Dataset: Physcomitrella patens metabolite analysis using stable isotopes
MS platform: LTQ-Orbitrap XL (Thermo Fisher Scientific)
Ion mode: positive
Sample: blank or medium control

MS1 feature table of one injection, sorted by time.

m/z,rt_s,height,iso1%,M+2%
206.022,519,3.0e3,-,-
205.107,522,3.3e3,-,-
578.340,532,2.8e3,-,-
578.375,535,3.7e3,-,-
151.112,537,5.0e3,-,-
229.032,540,3.0e3,-,-
232.975,543,3.3e3,-,-
182.981,543,3.3e3,-,-
227.983,545,1.0e4,-,-
201.008,545,8.9e3,-,-
199.988,548,9.0e3,-,-
232.985,548,3.0e3,-,-
176.972,548,2.8e3,-,-
145.122,553,7.1e3,-,-
152.128,553,4.6e3,-,-
236.939,553,3.9e3,-,-
465.377,553,3.1e3,-,-
578.268,553,2.8e3,-,-
100.076,558,2.8e3,-,-
286.225,561,3.9e3,-,-
578.303,561,3.2e3,-,-
198.387,572,4.4e3,-,-
194.154,574,3.0e3,-,-
285.279,579,3.4e3,-,-
229.032,579,3.1e3,-,-
113.060,582,4.5e3,-,-
218.139,582,2.9e3,-,-
210.968,585,6.7e3,-,-
204.123,590,6.7e3,-,-
121.072,590,4.8e3,-,-
190.144,590,3.6e3,-,-
173.173,590,2.9e3,-,-
165.055,593,3.3e3,-,-
325.310,593,2.8e3,-,-
209.006,598,3.6e3,-,-
195.091,598,3.4e3,-,-
113.096,598,3.0e3,-,-
155.012,598,2.8e3,-,-
185.154,600,5.0e3,-,-
284.267,600,4.4e3,-,-
152.997,600,3.4e3,-,-
127.075,600,3.3e3,-,-
135.117,600,3.3e3,-,-
300.290,603,8.2e3,-,-
157.122,603,7.1e3,-,-
187.133,603,4.2e3,-,-
137.132,606,1.3e4,-,-
245.045,606,1.1e4,-,-
164.948,606,1.0e4,-,-
159.102,606,5.0e3,-,-
123.117,606,3.5e3,-,-
145.930,608,5.9e3,-,-
125.096,608,4.1e3,-,-
116.947,608,4.0e3,-,-
283.983,608,3.4e3,-,-
130.131,608,2.9e3,-,-
219.949,611,1.3e4,-,-
127.112,611,1.2e4,-,-
101.060,611,9.4e3,-,-
157.159,611,9.2e3,-,-
111.117,611,7.8e3,-,-
115.112,611,7.6e3,-,-
255.988,611,6.6e3,-,-
141.127,611,4.9e3,-,-
137.107,611,4.4e3,-,-
207.969,611,3.7e3,-,-
308.900,611,3.3e3,-,-
101.096,611,3.1e3,-,-
137.096,611,2.9e3,-,-
163.940,614,1.3e4,-,-
134.987,614,1.1e4,-,-
219.031,614,9.1e3,-,-
192.979,614,8.7e3,-,-
135.945,614,7.8e3,-,-
138.507,614,6.8e3,-,-
194.941,614,5.4e3,-,-
175.036,614,5.3e3,-,-
173.154,614,4.9e3,-,-
133.122,614,4.6e3,-,-
237.959,614,4.0e3,-,-
151.075,614,3.7e3,-,-
267.268,614,3.6e3,-,-
130.965,614,3.3e3,-,-
252.011,614,3.2e3,-,-
256.235,614,3.0e3,-,-
117.091,614,2.9e3,-,-
139.112,616,1.3e4,-,-
155.107,616,1.2e4,-,-
181.011,616,9.7e3,-,-
173.117,616,7.6e3,-,-
285.242,616,3.2e3,-,-
578.397,616,3.1e3,-,-
151.042,619,4.2e3,-,-
198.384,619,4.2e3,-,-
131.070,619,4.0e3,-,-
265.972,622,1.1e4,-,-
228.034,624,4.2e3,-,-
109.101,624,3.3e3,-,-
195.138,624,2.8e3,-,-
119.082,642,3.5e3,-,-
209.024,645,1.3e4,-,-
155.162,645,3.2e3,-,-
149.023,648,8.4e3,-,-
163.123,648,4.0e3,-,-
314.010,650,2.8e3,-,-
160.964,656,8.0e3,-,-
246.993,661,4.3e3,-,-
198.387,661,4.1e3,-,-
241.216,671,6.7e3,-,-
182.982,671,5.6e3,-,-
150.014,671,2.9e3,-,-
130.050,674,4.7e3,-,-
194.118,677,3.4e3,-,-
578.143,682,4.3e3,-,-
253.216,682,3.1e3,-,-
152.016,687,5.5e3,-,-
255.030,692,6.8e3,-,-
171.992,692,4.3e3,-,-
260.975,695,1.1e4,-,-
578.388,695,3.2e3,-,-
232.985,695,3.1e3,-,-
198.390,698,4.0e3,-,-
141.952,703,3.2e3,-,-
195.090,705,3.8e3,-,-
578.138,711,3.0e3,-,-
190.995,726,6.1e3,-,-
347.298,726,3.9e3,-,-
578.267,726,3.0e3,-,-
321.012,729,1.1e4,-,-
232.974,729,3.5e3,-,-
217.957,742,5.9e3,-,-
163.042,747,6.5e3,-,-
132.102,755,8.8e3,-,-
198.389,755,4.8e3,-,-
232.985,755,3.8e3,-,-
222.037,755,3.1e3,-,-
151.035,758,6.2e3,-,-
578.013,758,2.9e3,-,-
182.081,760,4.1e3,-,-
183.986,765,6.4e3,-,-
578.084,765,3.1e3,-,-
328.093,771,1.2e4,-,-
374.099,771,6.4e3,-,-
300.087,771,5.8e3,-,-
375.065,771,5.6e3,-,-
182.989,771,3.8e3,-,-
467.094,771,3.3e3,-,-
141.962,771,2.8e3,-,-
182.982,773,6.9e3,-,-
365.152,773,5.2e3,-,-
346.093,773,4.9e3,-,-
391.277,773,3.6e3,-,-
235.184,773,2.8e3,-,-
419.182,776,6.5e3,-,-
195.085,776,3.5e3,-,-
578.221,776,3.4e3,-,-
252.048,776,3.3e3,-,-
328.082,776,3.2e3,-,-
347.965,776,3.1e3,-,-
187.959,776,2.9e3,-,-
234.947,776,2.8e3,-,-
237.019,779,1.1e4,-,-
176.032,779,9.5e3,-,-
132.102,779,6.6e3,-,-
251.050,779,5.5e3,-,-
578.168,779,3.3e3,-,-
195.993,781,1.3e4,-,-
237.011,781,5.2e3,-,-
110.522,781,4.3e3,-,-
218.981,781,4.2e3,-,-
196.038,781,3.9e3,-,-
495.125,781,3.9e3,-,-
163.972,781,2.8e3,-,-
465.206,781,2.8e3,-,-
311.030,784,9.2e3,-,-
306.939,784,5.8e3,-,-
329.041,784,3.4e3,-,-
420.123,786,7.1e3,-,-
282.069,786,3.7e3,-,-
357.054,786,3.1e3,-,-
403.096,786,3.1e3,-,-
312.013,792,8.5e3,-,-
195.092,794,3.0e3,-,-
328.075,799,5.7e3,-,-
198.381,802,4.0e3,-,-
283.017,805,5.3e3,-,-
232.022,807,7.5e3,-,-
261.149,807,3.1e3,-,-
194.118,810,9.8e3,-,-
112.018,812,5.9e3,-,-
251.986,812,4.3e3,-,-
198.383,812,4.1e3,-,-
249.970,812,3.8e3,-,-
276.970,818,2.9e3,-,-
360.150,820,5.6e3,-,-
177.058,820,4.6e3,-,-
110.522,820,4.0e3,-,-
117.091,820,3.6e3,-,-
411.176,823,4.3e3,-,-
339.152,823,3.5e3,-,-
578.246,823,3.2e3,-,-
232.974,825,4.0e3,-,-
437.175,828,9.3e3,-,-
392.117,828,6.8e3,-,-
150.044,828,6.3e3,-,-
198.383,828,4.2e3,-,-
374.106,828,4.0e3,-,-
578.226,828,3.3e3,-,-
578.015,831,4.5e3,-,-
206.022,831,3.1e3,-,-
178.028,833,1.1e4,-,-
391.151,836,1.3e4,-,-
578.259,836,3.0e3,-,-
304.892,841,5.3e3,-,-
443.215,841,2.9e3,-,-
274.007,844,4.7e3,-,-
194.042,846,4.5e3,-,-
110.522,849,5.2e3,-,-
208.133,849,4.0e3,-,-
188.141,849,3.5e3,-,-
195.085,849,3.4e3,-,-
578.196,854,3.0e3,-,-
256.175,854,2.8e3,-,-
115.017,859,6.5e3,-,-
110.522,862,5.0e3,-,-
578.267,864,3.5e3,-,-
209.048,867,4.6e3,-,-
198.385,872,4.4e3,-,-
185.117,872,4.1e3,-,-
578.229,872,3.2e3,-,-
578.403,875,3.5e3,-,-
195.993,877,1.1e4,-,-
578.122,883,4.2e3,-,-
190.995,883,3.8e3,-,-
121.086,888,8.3e3,-,-
110.522,888,5.6e3,-,-
208.133,891,3.0e3,-,-
198.382,901,4.0e3,-,-
195.091,904,3.8e3,-,-
578.140,904,3.3e3,-,-
171.152,904,3.1e3,-,-
224.012,904,2.9e3,-,-
195.993,909,1.1e4,-,-
166.086,909,8.6e3,-,-
191.962,909,6.3e3,-,-
268.212,911,2.9e3,-,-
463.131,911,2.8e3,-,-
110.522,914,4.4e3,-,-
182.989,914,3.4e3,-,-
182.982,914,2.8e3,-,-
195.149,917,4.8e3,-,-
196.085,917,3.7e3,-,-
217.105,917,3.6e3,-,-
578.067,917,3.4e3,-,-
303.289,924,3.0e3,-,-
300.202,927,3.1e3,-,-
254.160,930,1.3e4,-,-
147.047,930,8.5e3,-,-
198.384,930,4.3e3,-,-
209.102,930,3.5e3,-,-
118.069,935,3.4e3,-,-
110.522,938,4.5e3,-,-
389.291,940,2.9e3,-,-
195.149,943,3.9e3,-,-
302.196,945,7.8e3,-,-
578.249,948,3.0e3,-,-
198.387,956,4.8e3,-,-
578.178,958,3.5e3,-,-
110.522,964,4.0e3,-,-
198.385,966,4.4e3,-,-
209.048,969,1.3e4,-,-
224.063,969,6.4e3,-,-
324.069,969,5.8e3,-,-
393.291,974,4.1e3,-,-
112.018,977,7.4e3,-,-
184.961,979,8.1e3,-,-
110.522,982,5.0e3,-,-
359.281,984,9.0e3,26,-
180.144,984,8.7e3,-,-
198.386,984,4.6e3,-,-
195.993,992,1.3e4,-,-
224.149,992,3.5e3,-,-
316.197,995,3.0e3,-,-
578.373,995,3.0e3,-,-
122.964,997,1.3e4,-,-
344.228,997,4.2e3,-,-
165.112,1000,1.1e4,-,-
270.155,1000,5.1e3,-,-
198.387,1003,5.3e3,-,-
182.139,1003,3.9e3,-,-
188.616,1003,2.9e3,-,-
110.522,1008,4.1e3,-,-
253.128,1010,4.9e3,-,-
478.279,1010,2.9e3,-,-
190.993,1031,4.4e3,-,-
578.029,1031,3.7e3,-,-
312.165,1031,3.5e3,-,-
235.153,1036,3.2e3,-,-
286.238,1036,3.1e3,-,-
199.096,1042,2.9e3,-,-
120.110,1042,2.9e3,-,-
388.254,1050,5.0e3,-,-
198.387,1050,4.5e3,-,-
360.223,1050,3.5e3,-,-
473.440,1057,5.2e3,-,-
110.522,1057,4.6e3,-,-
578.335,1057,3.9e3,-,-
187.653,1057,3.1e3,-,-
127.112,1060,4.3e3,-,-
242.035,1060,3.8e3,-,-
206.118,1060,2.9e3,-,-
195.090,1060,2.9e3,-,-
216.159,1060,2.9e3,-,-
179.128,1063,2.9e3,-,-
117.091,1065,1.3e4,-,-
235.026,1065,6.0e3,-,-
115.527,1065,5.0e3,-,-
578.154,1065,2.9e3,-,-
278.196,1065,2.8e3,-,-
578.035,1068,3.2e3,-,-
188.626,1068,2.9e3,-,-
188.625,1068,2.8e3,-,-
314.181,1073,8.5e3,-,-
297.155,1075,4.2e3,-,-
317.215,1078,3.5e3,-,-
241.180,1078,3.1e3,-,-
112.018,1081,7.6e3,-,-
235.153,1083,6.2e3,-,-
586.333,1083,4.4e3,-,-
343.207,1083,4.2e3,-,-
694.386,1083,3.3e3,-,-
127.100,1083,3.1e3,-,-
508.189,1083,2.9e3,-,-
451.260,1083,2.9e3,-,-
102.128,1086,5.3e3,-,-
370.226,1088,9.7e3,-,-
802.440,1088,8.0e3,-,-
478.279,1088,7.5e3,-,-
268.176,1088,3.9e3,-,-
578.074,1088,3.3e3,-,-
492.390,1088,3.1e3,-,-
242.139,1088,3.0e3,-,-
254.196,1091,1.3e4,-,-
209.138,1091,5.6e3,-,-
110.522,1094,4.2e3,-,-
404.249,1094,3.3e3,-,-
356.192,1096,7.3e3,-,-
238.165,1096,5.3e3,-,-
432.281,1096,4.2e3,-,-
578.177,1096,3.5e3,-,-
578.118,1096,3.2e3,-,-
248.186,1104,4.3e3,-,-
110.522,1107,5.5e3,-,-
152.017,1109,3.1e3,-,-
266.196,1112,3.5e3,-,-
282.191,1112,3.3e3,-,-
292.158,1114,3.2e3,-,-
204.967,1120,6.4e3,-,-
198.386,1120,4.5e3,-,-
244.191,1122,3.1e3,-,-
341.181,1125,5.6e3,-,-
152.477,1125,3.6e3,-,-
140.951,1125,3.1e3,-,-
112.018,1132,7.5e3,-,-
156.966,1132,4.4e3,-,-
128.951,1132,2.9e3,-,-
308.189,1132,2.8e3,-,-
448.276,1138,4.7e3,-,-
476.307,1138,3.5e3,-,-
195.091,1138,3.3e3,-,-
198.390,1146,4.3e3,-,-
578.189,1146,3.7e3,-,-
578.154,1146,3.6e3,-,-
578.374,1146,3.4e3,-,-
224.149,1146,3.1e3,-,-
268.212,1148,4.2e3,-,-
578.199,1148,3.3e3,-,-
131.162,1153,7.6e3,-,-
265.104,1153,6.4e3,-,-
298.222,1156,6.3e3,-,-
198.387,1156,5.5e3,-,-
194.139,1156,3.2e3,-,-
578.249,1156,3.1e3,-,-
578.320,1156,2.8e3,-,-
152.017,1158,5.5e3,-,-
292.176,1158,2.9e3,-,-
245.161,1164,1.3e4,-,-
112.018,1164,7.2e3,-,-
115.112,1164,6.6e3,-,-
385.207,1171,4.6e3,-,-
578.131,1171,2.9e3,-,-
492.302,1174,6.9e3,-,-
110.522,1174,6.0e3,-,-
309.227,1174,4.7e3,-,-
188.636,1174,3.0e3,-,-
188.635,1174,2.9e3,-,-
102.034,1176,9.7e3,-,-
282.191,1179,3.8e3,-,-
110.522,1187,4.5e3,-,-
179.064,1192,7.0e3,-,-
